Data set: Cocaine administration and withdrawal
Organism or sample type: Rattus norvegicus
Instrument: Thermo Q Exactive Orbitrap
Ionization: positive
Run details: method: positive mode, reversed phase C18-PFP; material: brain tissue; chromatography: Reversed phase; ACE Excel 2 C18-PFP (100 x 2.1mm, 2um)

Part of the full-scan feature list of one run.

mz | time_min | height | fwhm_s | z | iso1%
907.3 | 0.62 | 4.8e4 | 5 | 1 | 92
848.3 | 0.62 | 4.8e4 | 2 | 1 | 68
593.7 | 0.62 | 4.7e4 | 2 | - | -
854.2 | 0.62 | 4.7e4 | 2 | - | -
628.0 | 0.62 | 4.6e4 | 6 | - | -
555.0 | 0.62 | 4.6e4 | 3 | - | -
892.2 | 0.62 | 4.5e4 | 4 | - | -
804.2 | 0.62 | 4.5e4 | 2 | - | -
779.5 | 0.62 | 4.4e4 | 4 | - | -
200.1 | 0.62 | 4.3e4 | 3 | - | -
990.1 | 0.62 | 4.3e4 | 3 | - | -
467.9 | 0.62 | 4.3e4 | 3 | - | -
500.6 | 0.62 | 4.2e4 | 2 | - | -
532.9 | 0.62 | 4.2e4 | 3 | - | -
606.7 | 0.62 | 4.2e4 | 5 | - | -
719.6 | 0.62 | 4.0e4 | 4 | - | -
911.3 | 0.62 | 4.0e4 | 3 | - | -
640.1 | 0.62 | 4.0e4 | 3 | - | -
625.8 | 0.62 | 4.0e4 | 5 | - | -
994.9 | 0.62 | 3.9e4 | 4 | - | -
793.8 | 0.62 | 3.8e4 | 6 | - | -
711.6 | 0.62 | 3.7e4 | 3 | - | -
738.9 | 0.62 | 3.7e4 | 4 | - | -
749.4 | 0.62 | 3.5e4 | 3 | - | -
574.7 | 0.62 | 3.5e4 | 6 | - | -
460.8 | 0.62 | 3.5e4 | 3 | - | -
735.9 | 0.62 | 3.4e4 | 4 | - | -
483.9 | 0.62 | 3.4e4 | 5 | - | -
136.3 | 0.62 | 3.2e4 | 3 | - | -
570.3 | 0.62 | 3.2e4 | 7 | - | -
296.9 | 0.63 | 1.2e5 | 1 | - | -
847.0 | 0.63 | 1.2e5 | 2 | - | -
662.1 | 0.63 | 1.1e5 | 1 | - | -
886.8 | 0.63 | 9.8e4 | 1 | - | -
310.9 | 0.63 | 9.6e4 | 3 | - | -
923.8 | 0.63 | 9.5e4 | 2 | - | -
900.3 | 0.63 | 9.0e4 | 1 | 1 | 40
877.2 | 0.63 | 8.9e4 | 2 | - | -
952.5 | 0.63 | 8.9e4 | 2 | 1 | 64
783.5 | 0.63 | 8.7e4 | 3 | - | -
897.7 | 0.63 | 8.7e4 | 2 | - | -
919.1 | 0.63 | 8.7e4 | 2 | - | -
943.6 | 0.63 | 8.6e4 | 1 | 1 | 35
802.1 | 0.63 | 8.6e4 | 3 | - | -
938.2 | 0.63 | 8.6e4 | 4 | 1 | 41
827.2 | 0.63 | 8.5e4 | 2 | 1 | 53
280.9 | 0.63 | 8.2e4 | 2 | - | -
962.9 | 0.63 | 8.0e4 | 1 | - | -
835.5 | 0.63 | 8.0e4 | 2 | - | -
905.3 | 0.63 | 8.0e4 | 3 | - | -
881.7 | 0.63 | 8.0e4 | 4 | - | -
754.0 | 0.63 | 7.9e4 | 2 | - | -
857.6 | 0.63 | 7.9e4 | 1 | 1 | 49
882.7 | 0.63 | 7.8e4 | 4 | - | -
914.6 | 0.63 | 7.8e4 | 3 | 1 | 53
564.8 | 0.63 | 7.7e4 | 5 | 1 | 52
983.4 | 0.63 | 7.7e4 | 2 | - | -
930.4 | 0.63 | 7.7e4 | 3 | - | -
576.7 | 0.63 | 7.7e4 | 1 | - | -
770.5 | 0.63 | 7.7e4 | 1 | 1 | 68
946.4 | 0.63 | 7.6e4 | 2 | 1 | 44
899.5 | 0.63 | 7.5e4 | 3 | - | -
880.6 | 0.63 | 7.5e4 | 1 | - | -
906.5 | 0.63 | 7.4e4 | 2 | 1 | 68
591.7 | 0.63 | 7.4e4 | 2 | - | -
854.9 | 0.63 | 7.3e4 | 4 | - | -
852.4 | 0.63 | 7.3e4 | 2 | 1 | 56
641.7 | 0.63 | 7.3e4 | 2 | - | -
870.1 | 0.63 | 7.2e4 | 1 | 1 | 70
667.8 | 0.63 | 7.1e4 | 3 | 1 | 45
608.9 | 0.63 | 7.1e4 | 5 | - | -
873.4 | 0.63 | 7.1e4 | 1 | 1 | 69
941.4 | 0.63 | 7.1e4 | 2 | 1 | 63
487.6 | 0.63 | 7.1e4 | 3 | - | -
600.7 | 0.63 | 7.0e4 | 1 | - | -
997.5 | 0.63 | 7.0e4 | 3 | 1 | 75
956.3 | 0.63 | 7.0e4 | 2 | - | -
808.8 | 0.63 | 6.9e4 | 3 | 1 | 80
838.5 | 0.63 | 6.9e4 | 1 | - | -
928.8 | 0.63 | 6.9e4 | 3 | - | -
825.1 | 0.63 | 6.9e4 | 3 | 1 | 74
925.6 | 0.63 | 6.7e4 | 1 | - | -
863.7 | 0.63 | 6.7e4 | 3 | - | -
845.0 | 0.63 | 6.7e4 | 2 | 1 | 75
929.5 | 0.63 | 6.6e4 | 2 | - | -
840.0 | 0.63 | 6.6e4 | 3 | - | -
773.8 | 0.63 | 6.5e4 | 3 | 1 | 57
879.4 | 0.63 | 6.5e4 | 2 | - | -
986.8 | 0.63 | 6.5e4 | 2 | 1 | 64
868.3 | 0.63 | 6.4e4 | 2 | - | -
823.9 | 0.63 | 6.4e4 | 3 | - | -
940.3 | 0.63 | 6.4e4 | 3 | - | -
861.0 | 0.63 | 6.4e4 | 1 | 1 | 61
616.6 | 0.63 | 6.4e4 | 3 | - | -
918.0 | 0.63 | 6.3e4 | 3 | - | -
787.5 | 0.63 | 6.3e4 | 3 | - | -
722.6 | 0.63 | 6.3e4 | 3 | - | -
833.6 | 0.63 | 6.3e4 | 3 | - | -
751.3 | 0.63 | 6.3e4 | 2 | - | -
729.6 | 0.63 | 6.2e4 | 3 | - | -
577.9 | 0.63 | 6.1e4 | 3 | - | -
971.3 | 0.63 | 6.1e4 | 4 | - | -
623.6 | 0.63 | 6.1e4 | 2 | - | -
762.6 | 0.63 | 6.1e4 | 4 | - | -
866.7 | 0.63 | 6.0e4 | 3 | - | -
933.2 | 0.63 | 5.9e4 | 4 | - | -
795.5 | 0.63 | 5.9e4 | 2 | - | -
939.7 | 0.63 | 5.9e4 | 2 | - | -
765.9 | 0.63 | 5.9e4 | 2 | - | -
974.1 | 0.63 | 5.8e4 | 5 | - | -
556.9 | 0.63 | 5.8e4 | 6 | - | -
991.3 | 0.63 | 5.8e4 | 3 | 1 | 94
682.6 | 0.63 | 5.8e4 | 2 | - | -
695.9 | 0.63 | 5.8e4 | 3 | - | -
685.8 | 0.63 | 5.7e4 | 3 | - | -
791.6 | 0.63 | 5.7e4 | 2 | - | -
699.6 | 0.63 | 5.7e4 | 3 | - | -
684.4 | 0.63 | 5.7e4 | 3 | - | -
584.1 | 0.63 | 5.7e4 | 2 | - | -
776.0 | 0.63 | 5.5e4 | 3 | 1 | 71
709.7 | 0.63 | 5.5e4 | 2 | - | -
985.1 | 0.63 | 5.4e4 | 3 | - | -
666.8 | 0.63 | 5.4e4 | 5 | - | -
760.1 | 0.63 | 5.4e4 | 3 | - | -
800.7 | 0.63 | 5.4e4 | 4 | - | -
777.9 | 0.63 | 5.4e4 | 3 | - | -
961.3 | 0.63 | 5.4e4 | 3 | 1 | 81
965.7 | 0.63 | 5.4e4 | 1 | - | -
766.8 | 0.63 | 5.4e4 | 3 | - | -
744.1 | 0.63 | 5.3e4 | 3 | - | -
516.1 | 0.63 | 5.3e4 | 1 | - | -
651.0 | 0.63 | 5.3e4 | 3 | 1 | 68
525.2 | 0.63 | 5.2e4 | 4 | - | -
861.7 | 0.63 | 5.2e4 | 3 | - | -
909.3 | 0.63 | 5.2e4 | 3 | 1 | 70
518.9 | 0.63 | 5.1e4 | 1 | - | -
781.6 | 0.63 | 5.1e4 | 3 | - | -
511.9 | 0.63 | 5.0e4 | 5 | - | -
752.0 | 0.63 | 5.0e4 | 4 | - | -
845.7 | 0.63 | 5.0e4 | 4 | 1 | 71
569.7 | 0.63 | 5.0e4 | 3 | - | -
643.7 | 0.63 | 5.0e4 | 1 | - | -
621.4 | 0.63 | 4.9e4 | 1 | - | -
657.8 | 0.63 | 4.9e4 | 2 | 1 | 44
819.4 | 0.63 | 4.9e4 | 2 | - | -
563.7 | 0.63 | 4.8e4 | 3 | - | -
557.9 | 0.63 | 4.8e4 | 2 | - | -
708.7 | 0.63 | 4.8e4 | 4 | - | -
902.8 | 0.63 | 4.8e4 | 3 | - | -
894.5 | 0.63 | 4.7e4 | 2 | - | -
968.6 | 0.63 | 4.6e4 | 4 | - | -
693.6 | 0.63 | 4.6e4 | 3 | - | -
504.0 | 0.63 | 4.6e4 | 3 | - | -
656.5 | 0.63 | 4.5e4 | 1 | - | -
537.5 | 0.63 | 4.5e4 | 6 | - | -
726.1 | 0.63 | 4.5e4 | 3 | 1 | 66
720.6 | 0.63 | 4.5e4 | 4 | - | -
856.7 | 0.63 | 4.4e4 | 3 | - | -
767.8 | 0.63 | 4.4e4 | 4 | - | -
622.4 | 0.63 | 4.4e4 | 7 | - | -
432.0 | 0.63 | 4.3e4 | 2 | - | -
895.4 | 0.63 | 4.3e4 | 4 | - | -
779.1 | 0.63 | 4.3e4 | 7 | - | -
549.9 | 0.63 | 4.3e4 | 6 | - | -
589.0 | 0.63 | 4.3e4 | 1 | - | -
780.1 | 0.63 | 4.2e4 | 3 | - | -
554.0 | 0.63 | 4.2e4 | 2 | - | -
692.9 | 0.63 | 4.2e4 | 4 | - | -
843.6 | 0.63 | 4.1e4 | 1 | - | -
531.8 | 0.63 | 3.9e4 | 2 | - | -
702.4 | 0.63 | 3.8e4 | 3 | - | -
548.8 | 0.63 | 3.8e4 | 5 | - | -
676.1 | 0.63 | 3.8e4 | 2 | - | -
718.6 | 0.63 | 3.8e4 | 2 | - | -
611.7 | 0.63 | 3.8e4 | 6 | - | -
728.3 | 0.63 | 3.8e4 | 5 | - | -
885.5 | 0.63 | 3.6e4 | 3 | - | -
745.9 | 0.63 | 3.5e4 | 3 | - | -
683.2 | 0.63 | 3.5e4 | 9 | - | -
468.9 | 0.63 | 3.4e4 | 8 | - | -
721.6 | 0.63 | 3.4e4 | 5 | - | -
913.8 | 0.63 | 3.4e4 | 5 | - | -
507.9 | 0.63 | 3.2e4 | 4 | - | -
813.7 | 0.63 | 3.1e4 | 3 | - | -
164.1 | 0.64 | 1.5e5 | 1 | - | -
957.0 | 0.64 | 8.3e4 | 2 | - | -
979.8 | 0.64 | 7.6e4 | 3 | - | -
921.5 | 0.64 | 6.9e4 | 2 | 1 | 81
926.7 | 0.64 | 6.7e4 | 3 | - | -
984.7 | 0.64 | 6.6e4 | 3 | 1 | 79
860.1 | 0.64 | 6.3e4 | 3 | - | -
973.5 | 0.64 | 6.2e4 | 2 | - | -
206.2 | 0.64 | 6.0e4 | 1 | - | -
875.7 | 0.64 | 6.0e4 | 3 | - | -
953.9 | 0.64 | 5.8e4 | 3 | - | -
934.6 | 0.64 | 5.8e4 | 5 | - | -
951.3 | 0.64 | 5.7e4 | 4 | - | -
761.4 | 0.64 | 5.6e4 | 2 | - | -
810.1 | 0.64 | 5.4e4 | 3 | 1 | 57
969.7 | 0.64 | 5.3e4 | 3 | - | -
831.1 | 0.64 | 5.1e4 | 3 | 1 | 46
768.7 | 0.64 | 4.7e4 | 3 | - | -
823.1 | 0.64 | 4.6e4 | 4 | - | -
936.7 | 0.64 | 4.6e4 | 5 | - | -
931.0 | 0.64 | 4.5e4 | 5 | - | -
309.2 | 0.64 | 4.5e4 | 4 | - | -
446.8 | 0.64 | 4.3e4 | 8 | - | -
788.8 | 0.64 | 4.3e4 | 4 | - | -
844.0 | 0.64 | 4.2e4 | 4 | - | -
892.8 | 0.64 | 4.1e4 | 2 | 1 | 77
787.1 | 0.64 | 4.1e4 | 3 | - | -
928.2 | 0.64 | 4.1e4 | 4 | - | -
166.1 | 0.64 | 4.0e4 | 1 | - | -
959.4 | 0.64 | 3.9e4 | 4 | - | -
746.8 | 0.64 | 3.9e4 | 2 | - | -
790.7 | 0.64 | 3.8e4 | 4 | - | -
652.7 | 0.64 | 3.7e4 | 6 | - | -
819.9 | 0.64 | 3.7e4 | 3 | - | -
660.7 | 0.64 | 3.6e4 | 6 | - | -
904.7 | 0.64 | 3.6e4 | 3 | 1 | 87
976.5 | 0.64 | 3.5e4 | 5 | - | -
821.8 | 0.64 | 3.5e4 | 4 | - | -
723.3 | 0.64 | 3.3e4 | 5 | - | -
581.9 | 0.64 | 3.2e4 | 6 | - | -
318.2 | 0.64 | 1.1e5 | 2 | - | -
337.2 | 0.64 | 7.7e4 | 1 | - | -
222.1 | 0.64 | 7.7e4 | 2 | - | -
231.0 | 0.64 | 7.1e4 | 1 | - | -
245.2 | 0.64 | 6.3e4 | 4 | - | -
244.4 | 0.64 | 5.7e4 | 1 | - | -
165.1 | 0.64 | 4.6e4 | 2 | - | -
921.8 | 0.64 | 4.2e4 | 3 | - | -
201.1 | 0.64 | 4.1e4 | 6 | - | -
975.4 | 0.64 | 3.1e4 | 6 | - | -
126.1 | 0.65 | 9.1e4 | 2 | - | -
142.2 | 0.65 | 7.2e4 | 1 | - | -
784.6 | 0.65 | 4.8e4 | 5 | 1 | 32
919.7 | 0.65 | 4.6e4 | 3 | - | -
143.2 | 0.65 | 4.3e4 | 2 | - | -
653.7 | 0.65 | 4.0e4 | 2 | - | -
308.9 | 0.65 | 3.5e4 | 2 | - | -
590.7 | 0.65 | 3.4e4 | 3 | - | -
340.9 | 0.65 | 1.1e5 | 1 | - | -
238.1 | 0.65 | 8.5e4 | 2 | - | -
431.0 | 0.65 | 7.8e4 | 1 | - | -
399.1 | 0.65 | 6.5e4 | 1 | - | -
313.8 | 0.65 | 4.1e4 | 3 | - | -
966.2 | 0.65 | 4.1e4 | 2 | - | -
293.0 | 0.65 | 4.0e4 | 2 | - | -
888.5 | 0.65 | 3.8e4 | 1 | - | -
727.7 | 0.65 | 3.1e4 | 2 | - | -
249.2 | 0.66 | 8.1e4 | 3 | - | -
370.6 | 0.66 | 5.5e4 | 2 | - | -
555.9 | 0.66 | 5.4e4 | 3 | - | -
108.0 | 0.66 | 3.3e4 | 2 | - | -
362.7 | 0.66 | 1.1e5 | 2 | - | -
306.2 | 0.66 | 1.1e5 | 3 | - | -
130.2 | 0.66 | 8.9e4 | 3 | - | -
272.3 | 0.66 | 8.0e4 | 2 | - | -
273.1 | 0.67 | 1.1e5 | 3 | 1 | 16
180.2 | 0.67 | 1.1e5 | 4 | - | -
326.9 | 0.67 | 9.8e4 | 2 | - | -
294.3 | 0.67 | 9.3e4 | 2 | - | -
242.1 | 0.67 | 4.4e4 | 3 | - | -
265.1 | 0.68 | 1.5e5 | 2 | - | -
349.1 | 0.68 | 7.2e4 | 3 | - | -
333.3 | 0.68 | 7.1e4 | 3 | - | -
356.2 | 0.68 | 6.8e4 | 3 | - | -
174.2 | 0.68 | 5.9e4 | 3 | - | -
374.9 | 0.68 | 3.3e4 | 2 | - | -
241.0 | 0.68 | 1.4e5 | 2 | - | -
357.0 | 0.68 | 1.3e5 | 2 | 1 | 24
342.9 | 0.68 | 1.1e5 | 4 | - | -
181.0 | 0.68 | 9.5e4 | 5 | - | -
378.1 | 0.68 | 9.4e4 | 3 | 1 | 27
187.2 | 0.68 | 9.3e4 | 5 | - | -
332.0 | 0.68 | 9.2e4 | 2 | - | -
481.9 | 0.68 | 7.6e4 | 2 | - | -
448.9 | 0.68 | 4.9e4 | 2 | - | -
367.9 | 0.68 | 4.9e4 | 2 | - | -
245.9 | 0.68 | 4.4e4 | 2 | - | -
464.9 | 0.68 | 4.3e4 | 2 | - | -
337.9 | 0.68 | 4.2e4 | 3 | - | -
472.0 | 0.68 | 3.8e4 | 2 | - | -
202.0 | 0.69 | 1.2e5 | 2 | - | -
188.1 | 0.69 | 1.2e5 | 4 | - | -
465.7 | 0.69 | 1.0e5 | 2 | 1 | 20
268.1 | 0.69 | 7.4e4 | 2 | - | -
472.8 | 0.69 | 6.7e4 | 2 | - | -
339.1 | 0.69 | 6.2e4 | 2 | - | -
319.3 | 0.69 | 5.1e4 | 2 | - | -
344.0 | 0.69 | 4.5e4 | 4 | - | -
368.8 | 0.69 | 4.3e4 | 2 | - | -
432.8 | 0.69 | 3.8e4 | 2 | - | -
383.3 | 0.69 | 3.8e4 | 2 | - | -
247.1 | 0.70 | 1.0e5 | 3 | - | -
352.9 | 0.70 | 8.5e4 | 3 | 1 | 21
159.1 | 0.70 | 8.4e4 | 2 | - | -
183.1 | 0.70 | 7.9e4 | 3 | - | -
197.1 | 0.70 | 7.6e4 | 3 | - | -
261.1 | 0.70 | 7.1e4 | 3 | - | -
214.0 | 0.70 | 6.0e4 | 3 | - | -
345.0 | 0.70 | 4.9e4 | 4 | - | -
458.7 | 0.70 | 4.4e4 | 2 | - | -
384.0 | 0.70 | 3.9e4 | 2 | - | -
348.2 | 0.70 | 3.5e4 | 2 | - | -
393.8 | 0.70 | 3.3e4 | 2 | - | -
302.0 | 0.71 | 9.1e4 | 3 | - | -
489.2 | 0.71 | 6.8e4 | 4 | - | -
200.2 | 0.71 | 4.8e4 | 4 | - | -
457.7 | 0.71 | 4.6e4 | 2 | - | -
201.2 | 0.71 | 4.1e4 | 3 | - | -
139.3 | 0.71 | 3.6e4 | 3 | - | -
489.9 | 0.71 | 8.6e4 | 2 | 1 | 26
190.1 | 0.71 | 8.4e4 | 2 | - | -
304.2 | 0.71 | 8.1e4 | 2 | 1 | 26
131.1 | 0.71 | 6.9e4 | 3 | - | -
262.1 | 0.71 | 6.0e4 | 4 | - | -
538.6 | 0.71 | 5.4e4 | 2 | - | -
403.0 | 0.71 | 4.8e4 | 2 | - | -
522.8 | 0.71 | 4.5e4 | 3 | - | -
235.2 | 0.71 | 3.2e4 | 3 | - | -
175.2 | 0.72 | 1.4e5 | 3 | - | -
325.0 | 0.72 | 1.4e5 | 2 | 1 | 24
196.0 | 0.72 | 1.4e5 | 2 | - | -
666.7 | 0.72 | 1.2e5 | 2 | - | -
182.0 | 0.72 | 1.0e5 | 2 | - | -
715.8 | 0.72 | 9.8e4 | 2 | - | -
529.9 | 0.72 | 6.3e4 | 2 | - | -
648.9 | 0.72 | 5.8e4 | 2 | - | -
796.9 | 0.72 | 4.9e4 | 2 | - | -
529.0 | 0.72 | 4.2e4 | 4 | - | -
342.2 | 0.72 | 4.0e4 | 3 | - | -
432.0 | 0.72 | 3.4e4 | 3 | - | -
446.0 | 0.73 | 1.1e5 | 2 | 1 | 29
374.2 | 0.73 | 1.0e5 | 4 | 1 | 27
698.7 | 0.73 | 1.0e5 | 2 | - | -
195.0 | 0.73 | 9.3e4 | 4 | - | -
787.1 | 0.73 | 8.1e4 | 3 | - | -
687.2 | 0.73 | 5.0e4 | 2 | - | -
220.2 | 0.73 | 4.7e4 | 2 | - | -
329.1 | 0.73 | 3.5e4 | 4 | - | -
799.0 | 0.73 | 7.2e4 | 4 | - | -
206.2 | 0.73 | 7.1e4 | 5 | - | -
295.9 | 0.73 | 6.4e4 | 4 | - | -
503.8 | 0.74 | 1.1e5 | 3 | - | -
219.1 | 0.74 | 1.1e5 | 2 | - | -
472.2 | 0.74 | 8.1e4 | 2 | - | -
207.1 | 0.74 | 7.6e4 | 3 | - | -
177.0 | 0.74 | 1.5e5 | 2 | - | -
477.3 | 0.74 | 5.2e4 | 2 | - | -
580.9 | 0.74 | 5.1e4 | 3 | - | -
698.1 | 0.74 | 4.9e4 | 4 | - | -
303.0 | 0.74 | 3.3e4 | 2 | - | -
571.2 | 0.74 | 3.2e4 | 2 | - | -
635.5 | 0.75 | 4.9e4 | 2 | - | -
144.3 | 0.75 | 3.6e4 | 3 | - | -
362.2 | 0.75 | 3.4e4 | 4 | - | -
126.0 | 0.76 | 7.5e4 | 3 | - | -
239.2 | 0.76 | 6.5e4 | 4 | - | -
846.7 | 0.76 | 5.6e4 | 2 | 1 | 33
864.1 | 0.76 | 3.8e4 | 3 | 1 | 37
373.0 | 0.76 | 3.2e4 | 3 | - | -
190.2 | 0.76 | 1.3e5 | 2 | - | -
260.0 | 0.76 | 7.1e4 | 3 | - | -
161.2 | 0.76 | 6.2e4 | 2 | - | -
318.4 | 0.76 | 4.8e4 | 2 | - | -
277.2 | 0.76 | 4.2e4 | 4 | - | -
863.4 | 0.76 | 4.1e4 | 2 | - | -
218.2 | 0.76 | 3.8e4 | 2 | - | -
385.2 | 0.76 | 3.1e4 | 2 | - | -
238.1 | 0.77 | 1.1e5 | 4 | - | -
266.1 | 0.77 | 8.9e4 | 2 | - | -
223.1 | 0.77 | 5.6e4 | 7 | - | -
220.2 | 0.77 | 4.8e4 | 2 | - | -
283.1 | 0.77 | 3.3e4 | 1 | - | -
597.0 | 0.77 | 3.1e4 | 2 | - | -
235.2 | 0.78 | 1.1e5 | 2 | 1 | 20
311.2 | 0.78 | 8.1e4 | 2 | - | -
369.8 | 0.78 | 3.8e4 | 2 | - | -
121.2 | 0.78 | 3.8e4 | 3 | - | -
491.7 | 0.78 | 5.7e4 | 2 | 1 | 46
384.0 | 0.78 | 4.1e4 | 2 | - | -
400.1 | 0.78 | 4.0e4 | 2 | - | -
564.2 | 0.78 | 4.0e4 | 2 | - | -
401.0 | 0.78 | 3.3e4 | 3 | - | -
255.0 | 0.79 | 1.3e5 | 2 | - | -
124.3 | 0.79 | 1.3e5 | 7 | - | -
352.9 | 0.79 | 7.4e4 | 2 | 1 | 19
562.1 | 0.79 | 6.1e4 | 2 | 1 | 44
606.7 | 0.79 | 6.0e4 | 2 | 1 | 15
315.0 | 0.79 | 4.4e4 | 2 | - | -
344.1 | 0.79 | 3.6e4 | 3 | - | -
759.0 | 0.80 | 1.3e5 | 2 | 1 | 33
525.1 | 0.80 | 6.9e4 | 3 | - | -
774.8 | 0.80 | 6.1e4 | 2 | - | -
309.0 | 0.80 | 4.8e4 | 2 | - | -
775.8 | 0.80 | 9.7e4 | 2 | 1 | 43
602.8 | 0.80 | 8.5e4 | 4 | 1 | 36
775.1 | 0.80 | 6.1e4 | 4 | - | -
